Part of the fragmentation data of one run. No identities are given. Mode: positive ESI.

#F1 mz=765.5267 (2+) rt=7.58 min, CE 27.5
m/z 619.763/270, 582.455/257, 581.444/213, 403.203/203, 385.130/219, 188.573/179, 185.077/363, 184.074/999

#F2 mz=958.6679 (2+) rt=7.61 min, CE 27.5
m/z 1632.003/46, 1623.363/40, 1496.287/50, 1481.831/41, 1376.125/44, 1051.599/40, 621.588/44, 529.528/32, 407.826/29, 311.295/73, 310.282/146, 309.280/999, 177.113/81, 133.086/131

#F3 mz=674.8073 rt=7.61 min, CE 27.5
m/z 549.174/256, 423.101/246, 310.287/290, 309.280/935, 287.150/236, 235.126/272, 228.279/231, 199.057/245, 184.075/432, 133.087/390, 91.951/999, 89.060/712

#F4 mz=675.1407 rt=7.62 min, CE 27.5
m/z 309.281/145, 249.793/42, 184.074/999, 133.086/64, 103.992/40, 97.101/48, 91.953/143, 89.060/95, 64.018/34

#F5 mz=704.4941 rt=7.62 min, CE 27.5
m/z 184.074/999, 86.097/32

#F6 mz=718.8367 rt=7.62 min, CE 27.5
m/z 674.858/111, 588.354/107, 455.926/100, 309.279/520, 265.181/132, 260.199/104, 184.074/999, 133.086/205, 119.016/87, 91.950/234, 89.060/356

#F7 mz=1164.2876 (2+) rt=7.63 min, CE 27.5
m/z 1498.082/353, 1431.930/335, 1016.780/398, 976.949/334, 829.953/379, 779.552/363, 778.547/452, 752.527/999, 693.450/424, 595.468/500, 569.454/480, 497.237/309, 447.148/297, 422.749/304

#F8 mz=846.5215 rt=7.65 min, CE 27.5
m/z 778.538/205, 719.466/329, 663.491/32, 595.471/813, 595.376/42, 573.491/261, 184.074/33, 146.982/999, 121.102/25, 91.954/109, 91.948/39, 86.097/355, 81.070/33, 67.055/26

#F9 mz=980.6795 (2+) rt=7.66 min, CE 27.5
m/z 1576.419/19, 1242.887/22, 950.818/17, 882.556/19, 550.875/15, 494.249/15, 487.634/16, 471.813/17, 353.304/19, 310.283/41, 309.280/999, 245.082/12, 191.450/10, 177.112/33

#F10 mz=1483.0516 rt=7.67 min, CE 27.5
m/z 1408.058/263, 779.260/323, 753.526/470, 752.520/240, 694.439/243, 570.455/551, 569.452/749, 184.074/504, 146.982/999

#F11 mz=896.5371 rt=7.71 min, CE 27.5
m/z 860.936/19, 828.556/140, 769.480/237, 645.488/999, 623.506/90, 465.239/25, 337.275/71, 309.279/19, 188.010/21, 146.982/473, 109.101/24, 91.952/63, 86.097/278, 81.070/27

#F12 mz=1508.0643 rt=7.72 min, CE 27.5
m/z 752.517/294, 720.466/204, 719.459/228, 694.441/208, 693.445/466, 602.900/163, 596.468/214, 595.470/582, 570.459/371, 569.451/501, 310.736/177, 184.074/376, 146.982/999, 111.396/170

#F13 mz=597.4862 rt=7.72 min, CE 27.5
m/z 311.260/637, 203.181/346, 121.102/603, 119.086/460, 107.086/538, 97.102/373, 95.086/699, 93.071/430, 91.950/999, 91.055/363, 83.086/382, 81.070/857, 79.054/376, 67.055/492

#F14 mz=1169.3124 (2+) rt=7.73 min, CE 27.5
m/z 1544.020/324, 1485.569/260, 1005.851/277, 828.551/330, 778.543/289, 770.496/259, 769.477/344, 646.490/480, 645.486/999, 596.482/396, 595.470/307, 570.460/276, 569.461/489, 358.651/217

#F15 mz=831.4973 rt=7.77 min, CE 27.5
m/z 648.497/41, 646.487/12, 549.489/23, 283.020/152, 185.078/114, 184.074/999, 146.982/43, 125.000/14, 91.955/14, 91.949/19, 86.097/64

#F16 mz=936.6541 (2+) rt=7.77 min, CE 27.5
m/z 1044.635/33, 817.982/31, 789.776/35, 646.478/30, 644.084/33, 516.684/28, 501.328/28, 310.284/157, 309.280/999, 279.295/25, 238.219/29, 177.112/42, 143.420/21, 133.087/158

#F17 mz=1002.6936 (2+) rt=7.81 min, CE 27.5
m/z 338.427/26, 329.557/26, 310.284/157, 309.279/999, 307.211/25, 269.103/31, 177.112/32, 172.953/27

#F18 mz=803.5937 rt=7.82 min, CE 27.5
m/z 744.468/144, 620.476/999, 619.471/134, 598.493/105, 313.274/54, 185.077/55, 184.074/549, 147.986/47, 146.982/921, 95.086/37, 91.949/41, 87.100/57, 86.097/448, 68.941/54

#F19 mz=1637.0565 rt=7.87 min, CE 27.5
m/z 778.537/176, 719.467/310, 595.471/999, 594.268/145, 573.487/257, 388.161/109, 381.321/107, 286.990/161, 261.346/120, 209.778/91, 185.081/89, 184.074/549, 155.765/97, 146.982/549

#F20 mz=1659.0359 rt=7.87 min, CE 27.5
m/z 1424.965/371, 778.546/374, 719.469/566, 595.473/999, 573.495/335, 427.552/247, 184.075/207, 157.926/164, 146.982/544, 144.444/167

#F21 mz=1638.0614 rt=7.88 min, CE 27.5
m/z 1367.092/241, 1350.222/257, 1187.034/249, 1158.516/244, 778.541/407, 760.285/217, 719.463/373, 596.479/480, 595.474/999, 574.485/226, 214.391/241, 184.073/755, 146.982/527, 137.612/150

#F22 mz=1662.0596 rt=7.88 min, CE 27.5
m/z 1461.055/282, 1346.715/293, 1075.505/294, 891.640/329, 811.279/257, 766.113/279, 620.476/626, 619.476/999, 515.646/260, 459.209/251, 243.394/206, 192.426/191, 184.073/921, 146.982/726

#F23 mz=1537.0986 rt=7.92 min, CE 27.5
m/z 610.668/42, 386.317/31, 224.437/30, 185.078/84, 184.074/999, 146.983/46

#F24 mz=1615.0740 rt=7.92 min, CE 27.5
m/z 1562.440/60, 1480.471/51, 1244.409/47, 1055.328/61, 846.496/50, 621.491/118, 585.524/50, 530.281/43, 412.472/44, 333.860/43, 197.420/40, 185.078/72, 184.074/999, 146.982/60

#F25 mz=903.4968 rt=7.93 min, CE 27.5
m/z 903.503/146, 455.216/20, 444.828/24, 437.208/31, 350.920/22, 309.280/44, 305.002/37, 286.991/999, 286.958/24, 268.982/26, 265.012/20, 133.086/29, 91.952/72, 89.060/52

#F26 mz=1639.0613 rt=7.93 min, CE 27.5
m/z 1523.291/49, 621.493/110, 224.319/27, 199.813/25, 184.074/999, 170.895/26, 146.982/95, 146.060/24, 140.399/20

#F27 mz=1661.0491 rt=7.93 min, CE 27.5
m/z 1520.714/323, 817.979/293, 804.558/434, 745.483/410, 696.515/438, 695.507/342, 671.524/263, 660.601/259, 622.493/419, 621.487/725, 619.474/655, 201.035/257, 184.074/414, 146.982/999

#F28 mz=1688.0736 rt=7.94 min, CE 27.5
m/z 1451.547/393, 1001.591/260, 746.497/306, 645.491/476, 622.492/357, 621.489/752, 319.473/201, 296.226/205, 200.768/176, 184.074/999, 147.880/156, 146.982/811, 133.223/146

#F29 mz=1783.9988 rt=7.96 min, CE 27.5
m/z 1595.743/637, 1262.638/623, 1076.375/579, 666.320/490, 625.284/556, 621.485/785, 389.565/414, 358.906/514, 286.989/999, 268.637/416, 265.431/452, 213.742/337, 185.006/388, 151.607/327

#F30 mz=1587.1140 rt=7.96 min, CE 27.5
m/z 805.560/231, 804.553/320, 746.484/270, 745.607/30, 745.479/361, 622.490/601, 621.487/999, 600.509/128, 599.507/197, 466.245/28, 465.240/49, 198.090/78, 184.074/173, 146.982/594

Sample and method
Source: Mus musculus
Acquired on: Thermo Q Exactive Orbitrap
Sample: treatment: vehicle; medium: linoleic acid-enriched diet; material: blood plasma; chromatography: Reversed phase; Thermo Acclaim C30 (150 x 2.1mm,3um); diet: LA; sample source: Plasma
Study: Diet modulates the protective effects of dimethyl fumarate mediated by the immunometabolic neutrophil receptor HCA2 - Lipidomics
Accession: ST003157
